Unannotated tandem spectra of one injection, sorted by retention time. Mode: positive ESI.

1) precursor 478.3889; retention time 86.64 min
319.298; 6
343.084; 6
349.317; 8
390.157; 9
391.328; 23
404.321; 6
411.358; 6
418.260; 14
419.256; 28
420.280; 25
421.456; 11
423.418; 8
432.321; 7
433.498; 15
436.364; 8
437.282; 6
442.503; 14
443.343; 12
460.340; 100
461.355; 70
462.208; 9
469.817; 6

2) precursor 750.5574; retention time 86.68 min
184.164; 12
361.302; 21
364.261; 62
386.350; 8
387.382; 24
390.341; 69
451.520; 8
608.220; 7
609.655; 20
626.702; 44
632.954; 8
652.754; 48
663.702; 39
664.678; 8
665.636; 9
690.527; 23
691.570; 13
692.638; 10
707.391; 15
732.086; 9
732.746; 100
733.682; 41

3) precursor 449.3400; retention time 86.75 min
141.145; 43
149.103; 14
277.182; 7
289.247; 25
290.267; 54
291.273; 100
307.310; 8
309.274; 20
318.286; 7
321.376; 7
361.335; 8
389.300; 26
390.202; 11
391.348; 19
403.409; 7
405.478; 15
413.373; 10
414.283; 9
431.453; 88
432.434; 30
433.389; 7
440.160; 6

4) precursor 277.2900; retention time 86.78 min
132.138; 45
146.154; 100
221.117; 4

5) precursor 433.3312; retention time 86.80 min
98.984; 100
149.023; 11
154.120; 5
208.953; 12
210.950; 14

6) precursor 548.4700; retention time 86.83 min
92.093; 14
200.239; 16
220.251; 18
264.270; 100
279.966; 15
305.140; 27
306.143; 29
307.718; 16
335.750; 16
372.957; 18
425.093; 17
472.107; 16
486.766; 16
530.533; 73
531.413; 22

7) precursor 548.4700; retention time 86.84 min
237.287; 6
239.285; 5
264.041; 10
292.307; 9
305.295; 5
306.349; 6
342.380; 5
461.253; 9
471.495; 6
474.425; 5
475.497; 7
486.982; 5
487.675; 5
488.420; 27
489.417; 17
490.328; 15
502.923; 7
512.538; 11
513.534; 8
530.606; 100
531.546; 76
532.438; 7

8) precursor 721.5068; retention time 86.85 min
95.086; 2
146.982; 3
184.073; 100
185.077; 9

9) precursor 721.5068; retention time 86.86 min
183.991; 100
185.080; 8
397.316; 13
533.524; 11
589.498; 8
595.470; 43
597.589; 36
606.695; 21
623.645; 63
624.645; 9
637.357; 9
647.588; 13
661.489; 69
662.551; 13
663.456; 23
664.417; 10
675.645; 8
685.630; 15
686.715; 8
702.732; 55
703.689; 97
704.684; 60

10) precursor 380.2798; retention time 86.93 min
237.250; 5
251.182; 6
263.229; 5
267.181; 6
277.147; 4
292.161; 5
293.175; 12
294.162; 5
295.229; 9
306.288; 6
319.383; 9
320.133; 28
321.123; 33
322.174; 14
323.206; 7
334.266; 10
338.239; 7
344.269; 11
345.252; 11
352.257; 6
362.301; 100
363.271; 66

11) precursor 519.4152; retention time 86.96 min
95.086; 65
97.101; 45
109.101; 89
123.042; 38
123.117; 56
135.119; 32
181.083; 87
195.099; 90
197.081; 37
239.125; 44
253.140; 79
255.121; 100
274.256; 29
280.267; 38
281.269; 32
313.161; 54
313.200; 36
387.195; 62
445.238; 54
450.378; 29
491.727; 29
501.485; 40

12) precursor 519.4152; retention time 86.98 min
181.168; 6
251.218; 5
253.223; 6
313.314; 6
387.353; 6
405.376; 5
407.712; 5
431.331; 7
443.525; 9
445.406; 10
457.490; 7
459.381; 25
460.227; 17
461.419; 31
462.387; 6
473.700; 5
475.477; 8
483.478; 14
484.556; 9
501.604; 100
502.489; 21
511.141; 5

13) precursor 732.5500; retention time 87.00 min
184.087; 100
185.075; 2
591.732; 2
647.664; 10
672.753; 3
673.618; 2
674.589; 3
713.913; 4
714.815; 13
715.831; 13

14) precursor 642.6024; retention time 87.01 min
104.970; 5
109.037; 5
115.131; 4
120.100; 5
133.085; 8
255.233; 6
283.265; 6
284.266; 5
299.762; 5
334.046; 6
525.582; 8
577.635; 5
582.290; 5
642.594; 100

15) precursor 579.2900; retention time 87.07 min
137.151; 2
239.235; 13
267.254; 9
301.174; 100
519.256; 13
520.474; 3
521.495; 6
543.627; 4
560.608; 7
561.543; 28
562.594; 7
571.037; 3

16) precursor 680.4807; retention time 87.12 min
381.405; 3
383.446; 4
458.203; 4
549.518; 6
575.490; 6
578.516; 4
593.648; 7
595.137; 6
604.450; 5
606.256; 5
608.478; 4
620.500; 16
621.495; 5
622.638; 13
624.459; 25
636.772; 4
644.581; 9
645.637; 6
646.444; 3
662.010; 11
662.635; 100
663.605; 98

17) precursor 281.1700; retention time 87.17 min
148.991; 8
149.981; 8
151.034; 11
167.182; 2
169.151; 2
205.092; 24
206.075; 45
207.077; 100
221.090; 9
235.241; 6
239.108; 4
245.288; 5
246.053; 2
263.197; 48
264.272; 7

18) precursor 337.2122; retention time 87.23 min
137.062; 7
151.030; 6
179.099; 16
220.908; 7
237.270; 14
238.278; 6
249.171; 15
251.189; 7
253.100; 6
263.219; 10
275.112; 8
277.201; 68
279.196; 16
281.286; 6
291.275; 11
292.342; 8
293.195; 12
295.243; 30
301.242; 22
310.190; 6
319.260; 100
320.275; 24

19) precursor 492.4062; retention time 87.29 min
93.008; 14
109.101; 29
120.856; 16
165.907; 16
175.112; 55
181.154; 14
201.152; 16
214.825; 16
224.021; 30
233.082; 19
270.243; 100
474.478; 17

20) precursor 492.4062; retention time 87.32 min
270.227; 7
378.831; 7
403.420; 6
405.461; 11
407.265; 13
418.320; 8
431.407; 8
432.382; 37
433.299; 30
434.371; 45
435.328; 8
447.387; 100
448.371; 11
449.342; 12
450.228; 8
451.206; 10
456.467; 10
457.329; 12
474.414; 94
475.426; 94
476.557; 10
483.845; 11

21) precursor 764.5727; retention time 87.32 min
95.086; 3
102.128; 23
109.102; 3
184.073; 100
185.077; 23
186.078; 12
623.506; 8
640.601; 7

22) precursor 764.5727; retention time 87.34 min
184.137; 17
185.133; 5
254.881; 6
465.532; 6
491.592; 8
493.526; 9
521.492; 5
603.736; 10
623.641; 100
625.599; 5
637.586; 4
640.748; 8
677.756; 5
679.562; 4
704.809; 9
705.705; 7
706.767; 13
721.400; 8
729.665; 4
745.991; 8
746.774; 45
747.876; 26

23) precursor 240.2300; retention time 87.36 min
123.141; 5
125.150; 3
152.198; 10
154.189; 3
156.181; 4
166.211; 7
168.202; 6
169.165; 7
170.160; 7
180.198; 100
181.106; 34
182.118; 35
183.125; 7
194.165; 5
195.111; 5
204.214; 8
205.186; 5
206.194; 3
208.207; 4
212.154; 8
222.201; 63
223.214; 36

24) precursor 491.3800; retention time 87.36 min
91.930; 39
95.085; 50
109.101; 97
111.117; 56
123.042; 59
133.077; 41
137.132; 69
137.999; 53
148.913; 40
163.806; 43
167.063; 44
175.112; 47
179.972; 45
181.085; 45
195.101; 61
211.094; 51
255.118; 52
305.196; 52
329.155; 48
387.125; 40
403.201; 84
417.218; 100

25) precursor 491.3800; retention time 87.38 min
255.321; 4
343.397; 4
361.352; 5
373.324; 4
375.369; 4
379.276; 5
404.433; 5
406.419; 4
407.274; 4
415.410; 5
417.490; 6
430.852; 6
431.454; 43
433.436; 14
434.348; 6
435.327; 11
445.505; 5
449.499; 7
456.467; 5
473.480; 100
474.519; 29
483.085; 14

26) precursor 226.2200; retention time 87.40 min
94.079; 15
112.126; 2
123.149; 4
126.096; 3
138.146; 17
140.181; 3
151.107; 4
152.165; 3
153.061; 12
165.136; 3
166.145; 100
167.132; 12
168.218; 11
169.199; 8
180.137; 8
181.119; 7
184.191; 11
184.938; 16
186.078; 2
190.230; 4
208.168; 76
209.228; 13

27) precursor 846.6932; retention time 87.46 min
184.033; 100
478.442; 4
547.654; 10
549.625; 16
551.756; 4
573.589; 20
575.660; 28
590.394; 4
601.706; 6
608.663; 3
661.751; 36
733.185; 3
748.914; 3
758.776; 3
761.643; 4
786.832; 7
787.670; 10
788.633; 4
810.657; 4
811.939; 5
828.736; 18
829.745; 23

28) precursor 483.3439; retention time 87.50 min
227.168; 18
301.319; 8
309.260; 7
329.264; 7
343.312; 11
344.292; 7
351.254; 8
395.292; 6
398.239; 8
409.307; 10
421.215; 8
423.328; 38
424.236; 16
425.295; 28
437.420; 6
441.470; 7
447.387; 15
464.732; 7
465.434; 100
466.435; 57
474.157; 6
475.146; 7

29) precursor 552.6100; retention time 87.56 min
296.358; 33
352.392; 12
492.528; 23
495.403; 16
496.369; 79
534.626; 100
535.607; 92

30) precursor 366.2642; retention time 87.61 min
137.003; 8
216.211; 6
249.255; 9
253.247; 8
256.159; 8
266.335; 7
279.164; 25
284.213; 11
290.140; 9
297.006; 9
307.297; 23
308.250; 14
309.244; 35
310.281; 7
320.253; 11
321.319; 8
322.392; 11
324.195; 19
325.400; 7
330.290; 7
348.427; 100
349.411; 78

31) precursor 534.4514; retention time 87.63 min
298.768; 75
311.799; 73
447.081; 70
474.879; 100

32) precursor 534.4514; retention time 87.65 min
311.260; 7
329.246; 9
361.280; 7
387.364; 8
415.899; 17
417.057; 8
431.331; 9
447.390; 21
449.160; 14
460.509; 8
471.324; 11
473.678; 8
474.388; 39
475.201; 27
476.170; 11
477.372; 9
481.340; 9
492.432; 10
498.280; 15
499.442; 18
516.498; 100
517.420; 100

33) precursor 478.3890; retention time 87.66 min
349.201; 7
352.660; 6
355.098; 7
391.383; 25
393.401; 14
402.235; 8
403.422; 7
416.512; 7
419.415; 21
420.344; 30
421.418; 7
435.431; 9
436.514; 7
437.418; 6
442.535; 9
443.507; 12
446.402; 6
447.408; 8
459.657; 13
460.486; 100
461.379; 92
462.334; 14

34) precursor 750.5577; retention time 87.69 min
361.289; 7
364.369; 29
387.420; 19
390.322; 44
451.523; 5
477.456; 8
494.336; 5
609.641; 9
626.759; 42
652.698; 38
663.622; 17
664.447; 5
665.461; 5
679.693; 5
690.483; 12
691.642; 13
692.651; 11
707.660; 10
715.150; 5
732.680; 100
733.659; 34
734.713; 6

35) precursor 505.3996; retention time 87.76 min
274.297; 7
351.415; 10
407.372; 15
408.746; 8
411.307; 14
412.176; 6
415.407; 12
417.340; 14
420.164; 6
424.133; 6
424.774; 6
429.505; 6
433.363; 13
445.392; 32
446.245; 6
447.331; 12
448.293; 17
469.429; 7
470.527; 12
487.517; 100
488.527; 29
497.484; 21

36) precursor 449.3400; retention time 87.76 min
123.098; 7
141.080; 85
179.082; 5
271.168; 7
289.114; 42
290.212; 95
291.140; 88
307.137; 14
309.269; 34
319.095; 9
329.350; 6
389.376; 37
390.228; 16
391.305; 11
405.293; 25
406.398; 8
407.343; 7
413.499; 7
431.427; 100
432.400; 46
433.267; 23
440.716; 9

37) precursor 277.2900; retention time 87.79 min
132.138; 45
146.154; 100
221.117; 5

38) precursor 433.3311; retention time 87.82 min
98.984; 100
149.024; 15
154.121; 5
208.953; 12
210.950; 16
212.949; 2
320.921; 2

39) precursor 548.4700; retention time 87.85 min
305.146; 13
306.187; 5
308.375; 4
403.408; 6
418.678; 5
447.363; 9
461.323; 14
472.063; 4
477.463; 4
487.478; 7
489.512; 11
490.507; 16
491.284; 9
502.750; 16
505.161; 6
506.526; 5
512.512; 9
513.421; 11
530.588; 100
531.540; 72
539.606; 8
540.494; 4

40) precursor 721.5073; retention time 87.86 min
125.000; 2
146.982; 2
184.073; 100
185.077; 9

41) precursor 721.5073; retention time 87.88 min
184.079; 73
311.291; 11
465.359; 12
469.390; 11
531.513; 11
533.497; 13
595.538; 38
597.680; 42
606.852; 13
623.679; 62
636.578; 17
660.958; 33
661.606; 50
663.875; 25
665.314; 13
677.710; 16
685.006; 13
686.057; 13
702.956; 70
703.787; 100
704.641; 50
712.471; 11

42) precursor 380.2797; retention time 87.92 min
181.078; 7
209.090; 4
276.314; 4
278.180; 4
291.285; 5
293.246; 6
295.178; 4
306.305; 6
319.287; 8
320.232; 18
321.233; 23
322.203; 9
323.300; 9
325.014; 4
335.228; 7
338.301; 4
344.321; 12
345.340; 10
352.411; 5
362.290; 100
363.241; 53
364.042; 6

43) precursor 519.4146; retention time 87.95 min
95.086; 86
109.102; 100
111.117; 44
123.042; 32
123.117; 42
124.956; 29
164.066; 28
181.085; 61
183.060; 33
195.100; 89
197.077; 30
253.142; 50
255.120; 94
295.112; 29
297.081; 32
313.164; 76
327.178; 47
371.206; 49
387.199; 65
391.973; 36
439.380; 32
445.244; 37

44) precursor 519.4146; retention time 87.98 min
183.143; 5
195.151; 5
255.190; 5
297.330; 6
311.333; 8
313.301; 8
387.382; 15
401.225; 7
403.357; 5
437.384; 5
443.434; 8
459.305; 24
460.705; 10
461.403; 17
473.489; 6
475.469; 6
476.480; 7
483.438; 11
484.394; 11
501.585; 100
502.448; 22
510.994; 5

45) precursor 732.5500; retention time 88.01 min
184.135; 100
185.133; 3
591.747; 2
647.651; 10
672.460; 6
673.644; 3
674.693; 3
696.240; 2
713.912; 6
714.843; 13
715.721; 10

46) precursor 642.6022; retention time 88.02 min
106.917; 7
110.106; 5
114.921; 5
121.926; 4
129.072; 5
130.913; 4
133.086; 5
140.082; 5
255.232; 15
283.015; 5
283.190; 4
309.319; 6
309.372; 5
331.178; 5
359.706; 5
440.217; 6
487.300; 6
525.580; 11
531.139; 6
583.323; 5
642.594; 100

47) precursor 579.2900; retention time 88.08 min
239.262; 13
301.179; 100
301.967; 2
505.273; 2
519.296; 15
521.375; 7
543.656; 2
560.621; 11
561.538; 27
562.602; 12
571.012; 6

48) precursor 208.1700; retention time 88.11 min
148.112; 1
166.087; 1
166.123; 1
190.159; 1
208.169; 100

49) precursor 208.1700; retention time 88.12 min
110.084; 11
113.151; 5
116.120; 19
124.109; 5
146.988; 7
148.962; 15
151.146; 19
164.130; 6
166.098; 100
167.051; 21
167.955; 3
177.188; 4
190.203; 93
191.121; 93
192.106; 9

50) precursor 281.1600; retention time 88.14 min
123.147; 5
149.107; 5
150.036; 12
151.040; 9
167.219; 3
169.123; 2
181.170; 2
193.192; 2
205.051; 18
206.085; 52
207.076; 100
207.837; 2
221.126; 11
223.132; 4
235.277; 4
238.259; 3
239.151; 6
253.245; 2
263.246; 59
264.261; 10

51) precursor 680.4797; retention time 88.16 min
296.220; 4
381.390; 4
383.421; 5
505.549; 5
566.593; 4
567.590; 4
593.686; 5
595.540; 8
596.319; 4
603.739; 7
620.731; 12
621.608; 7
622.623; 14
623.496; 4
624.466; 25
637.734; 5
639.977; 4
644.552; 6
645.612; 5
662.006; 7
662.651; 100
663.623; 61

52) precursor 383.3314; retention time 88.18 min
137.150; 5
163.213; 12
183.205; 7
193.229; 6
211.212; 7
239.281; 5
247.283; 30
265.318; 6
301.325; 14
305.330; 6
309.077; 6
323.297; 28
324.277; 11
325.309; 22
327.157; 66
328.197; 6
337.262; 7
339.178; 8
341.327; 7
347.115; 7
365.330; 100
366.342; 20

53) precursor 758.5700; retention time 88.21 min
184.100; 100
184.974; 5
281.114; 28
341.158; 5
355.157; 4
392.396; 3
415.189; 3
420.410; 2
429.129; 20
502.325; 5
503.242; 31
504.360; 5
575.681; 7
673.518; 2
697.974; 3
698.750; 16
699.646; 39
700.784; 3
723.649; 3
740.758; 23
741.633; 9
742.588; 3

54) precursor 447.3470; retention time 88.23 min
99.125; 13
141.131; 71
149.042; 5
289.117; 100
307.195; 31

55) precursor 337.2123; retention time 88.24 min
137.137; 4
177.155; 4
179.022; 11
206.239; 3
221.239; 4
223.209; 9
235.275; 4
238.301; 4
249.207; 9
277.254; 65
278.217; 4
279.244; 18
281.290; 4
291.300; 8
293.326; 4
295.056; 19
295.989; 4
301.303; 9
302.173; 4
309.377; 5
319.289; 100
320.303; 14

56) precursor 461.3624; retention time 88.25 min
91.049; 3
95.085; 3
121.987; 3
123.042; 3
134.898; 3
137.057; 3
138.001; 3
149.023; 100
167.034; 4
181.084; 5
195.099; 4
255.120; 13
269.137; 5
329.157; 4
331.406; 3
376.798; 3
387.208; 3
396.395; 3
403.227; 3
440.168; 2

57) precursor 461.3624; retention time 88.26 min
85.104; 28
99.139; 33
113.147; 7
141.140; 70
149.095; 6
155.118; 49
167.030; 3
255.212; 5
269.261; 3
289.151; 100
303.155; 67
307.247; 35
321.193; 30
329.204; 3
387.385; 6
401.282; 11
403.310; 10
405.357; 5
415.459; 3
443.383; 28
444.431; 7
452.892; 5

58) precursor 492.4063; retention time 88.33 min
295.252; 5
325.275; 6
361.271; 6
363.352; 6
411.218; 5
416.355; 5
418.506; 6
431.481; 11
432.349; 39
433.416; 27
434.421; 28
435.367; 11
436.342; 9
437.238; 7
447.319; 71
448.322; 13
450.365; 9
451.283; 7
456.556; 8
474.433; 100
475.365; 72
483.783; 17

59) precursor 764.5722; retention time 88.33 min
102.128; 21
184.073; 100
185.077; 22
186.077; 9
623.502; 10
640.600; 5

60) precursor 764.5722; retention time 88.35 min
184.083; 18
185.139; 7
465.540; 5
491.547; 13
493.557; 9
507.344; 7
508.380; 7
521.577; 9
579.712; 5
623.638; 100
634.514; 6
640.818; 25
688.632; 7
704.721; 17
705.857; 7
706.696; 13
721.713; 6
728.852; 6
729.748; 7
746.165; 13
746.939; 40
747.801; 27

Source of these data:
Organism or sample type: Mus musculus; MERS coronavirus
Instrument: LTQ Orbitrap Velos
Preparation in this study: MPLEx chloroform/methanol extraction of lung homogenate; lipid (organic) phase analysed by LC-MS/MS on an LTQ Orbitrap Velos, positive mode, HSS T3 column.
Material: lung
Method: lipidomics LC-MS/MS positive mode, LTQ Orbitrap Velos, HSS T3
Dose: 5x10^4 pfu
Time: day 2
Treatment: icMERS-CoV MA1 infection, 5x10^4 pfu
Strain: C57BL/6J-hDPP4
Dataset: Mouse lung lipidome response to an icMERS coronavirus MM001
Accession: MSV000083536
